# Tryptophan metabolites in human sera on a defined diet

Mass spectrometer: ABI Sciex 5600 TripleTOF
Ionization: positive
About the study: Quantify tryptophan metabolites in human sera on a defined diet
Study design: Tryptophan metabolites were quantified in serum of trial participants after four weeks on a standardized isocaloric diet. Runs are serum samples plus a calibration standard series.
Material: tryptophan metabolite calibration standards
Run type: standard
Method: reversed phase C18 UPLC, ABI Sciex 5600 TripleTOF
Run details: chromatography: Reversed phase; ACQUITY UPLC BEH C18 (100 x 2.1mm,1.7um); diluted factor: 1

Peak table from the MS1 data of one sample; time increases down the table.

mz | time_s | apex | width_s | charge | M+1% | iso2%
127.088 | 341 | 6.4e1 | 25 | - | - | -
145.050 | 341 | 6.2e1 | 39 | - | - | -
107.059 | 341 | 5.8e1 | 25 | - | - | -
243.915 | 343 | 2.3e2 | 14 | - | - | -
172.009 | 343 | 1.9e2 | 34 | - | - | -
197.933 | 343 | 1.1e2 | 9 | - | - | -
153.070 | 343 | 1.0e2 | 34 | - | - | -
169.104 | 343 | 9.1e1 | 14 | - | - | -
140.083 | 345 | 2.4e2 | 34 | - | - | -
143.949 | 345 | 2.3e2 | 12 | - | - | -
154.982 | 345 | 2.3e2 | 14 | - | - | -
186.005 | 345 | 2.2e2 | 14 | - | - | -
182.981 | 345 | 2.2e2 | 11 | - | - | -
100.941 | 345 | 2.1e2 | 32 | - | - | -
155.019 | 345 | 2.0e2 | 14 | - | - | -
153.107 | 345 | 2.0e2 | 18 | - | - | -
121.077 | 345 | 2.0e2 | 9 | - | - | -
246.891 | 345 | 2.0e2 | 14 | - | - | -
139.974 | 345 | 1.9e2 | 14 | - | - | -
189.979 | 345 | 1.7e2 | 16 | - | - | -
151.937 | 345 | 1.6e2 | 34 | - | - | -
104.967 | 345 | 1.6e2 | 11 | - | - | -
141.998 | 345 | 1.6e2 | 14 | - | - | -
91.062 | 345 | 1.6e2 | 37 | - | - | -
172.880 | 345 | 1.5e2 | 21 | - | - | -
213.947 | 345 | 1.5e2 | 23 | - | - | -
100.084 | 345 | 1.4e2 | 18 | - | - | -
152.087 | 345 | 1.4e2 | 23 | - | - | -
93.077 | 345 | 1.4e2 | 14 | - | - | -
119.098 | 345 | 1.4e2 | 16 | - | - | -
148.949 | 345 | 1.3e2 | 69 | - | - | -
290.893 | 345 | 1.3e2 | 28 | - | - | -
86.067 | 345 | 1.3e2 | 37 | - | - | -
121.039 | 345 | 1.2e2 | 16 | - | - | -
217.181 | 345 | 1.1e2 | 14 | - | - | -
143.048 | 345 | 1.1e2 | 71 | - | - | -
202.131 | 345 | 1.1e2 | 9 | - | - | -
255.263 | 345 | 1.0e2 | 16 | - | - | -
149.973 | 345 | 1.0e2 | 21 | - | - | -
85.035 | 345 | 9.8e1 | 37 | - | - | -
243.993 | 345 | 9.8e1 | 9 | - | - | -
293.889 | 345 | 9.7e1 | 9 | - | - | -
160.114 | 345 | 9.5e1 | 11 | - | - | -
355.155 | 345 | 9.5e1 | 14 | - | - | -
82.020 | 345 | 9.1e1 | 32 | - | - | -
176.992 | 345 | 8.3e1 | 18 | - | - | -
100.121 | 345 | 8.2e1 | 18 | - | - | -
143.005 | 345 | 4.5e1 | 25 | - | - | -
138.993 | 347 | 2.1e2 | 78 | - | - | -
193.940 | 347 | 9.2e1 | 30 | - | - | -
170.114 | 347 | 7.2e1 | 34 | - | - | -
69.939 | 347 | 3.9e1 | 16 | - | - | -
70.499 | 347 | 3.3e1 | 16 | - | - | -
207.972 | 350 | 2.2e2 | 18 | - | - | -
108.970 | 350 | 2.0e2 | 18 | - | - | -
144.081 | 350 | 2.0e2 | 16 | - | - | -
271.295 | 350 | 1.8e2 | 30 | - | - | -
133.942 | 350 | 1.7e2 | 41 | - | - | -
327.119 | 350 | 1.7e2 | 18 | - | - | -
118.973 | 350 | 1.5e2 | 18 | - | - | -
111.090 | 350 | 1.5e2 | 28 | - | - | -
135.940 | 350 | 1.4e2 | 34 | - | - | -
143.093 | 350 | 1.1e2 | 14 | - | - | -
253.212 | 350 | 8.5e1 | 16 | - | - | -
135.009 | 350 | 7.2e1 | 25 | - | - | -
95.056 | 350 | 6.7e1 | 39 | - | - | -
114.067 | 350 | 6.6e1 | 44 | - | - | -
132.017 | 350 | 5.1e1 | 18 | - | - | -
193.105 | 352 | 1.5e2 | 32 | - | - | -
135.058 | 352 | 1.0e2 | 46 | - | - | -
61.012 | 357 | 1.5e2 | 37 | - | - | -
279.190 | 357 | 1.2e2 | 23 | - | - | -
166.104 | 357 | 9.7e1 | 23 | - | - | -
221.179 | 357 | 9.4e1 | 46 | - | - | -
239.266 | 357 | 9.4e1 | 39 | - | - | -
72.086 | 357 | 7.6e1 | 74 | - | - | -
95.980 | 357 | 6.6e1 | 23 | - | - | -
111.128 | 357 | 6.5e1 | 25 | - | - | -
129.983 | 359 | 2.5e2 | 37 | - | - | -
138.001 | 359 | 2.5e2 | 37 | - | - | -
139.054 | 359 | 2.3e2 | 14 | - | - | -
220.206 | 359 | 2.2e2 | 32 | - | - | -
125.977 | 359 | 2.2e2 | 41 | - | - | -
234.121 | 359 | 2.2e2 | 18 | - | - | -
355.116 | 359 | 2.2e2 | 18 | - | - | -
211.168 | 359 | 2.2e2 | 14 | - | - | -
115.951 | 359 | 2.0e2 | 18 | - | - | -
185.114 | 359 | 2.0e2 | 18 | - | - | -
270.310 | 359 | 2.0e2 | 14 | - | - | -
237.199 | 359 | 2.0e2 | 9 | - | - | -
144.998 | 359 | 2.0e2 | 14 | - | - | -
99.958 | 359 | 1.9e2 | 39 | - | - | -
85.947 | 359 | 1.9e2 | 39 | - | - | -
167.128 | 359 | 1.8e2 | 21 | - | - | -
191.956 | 359 | 1.8e2 | 34 | - | - | -
110.020 | 359 | 1.8e2 | 37 | - | - | -
150.143 | 359 | 1.8e2 | 28 | - | - | -
155.123 | 359 | 1.7e2 | 18 | - | - | -
358.248 | 359 | 1.6e2 | 23 | - | - | -
313.183 | 359 | 1.6e2 | 34 | - | - | -
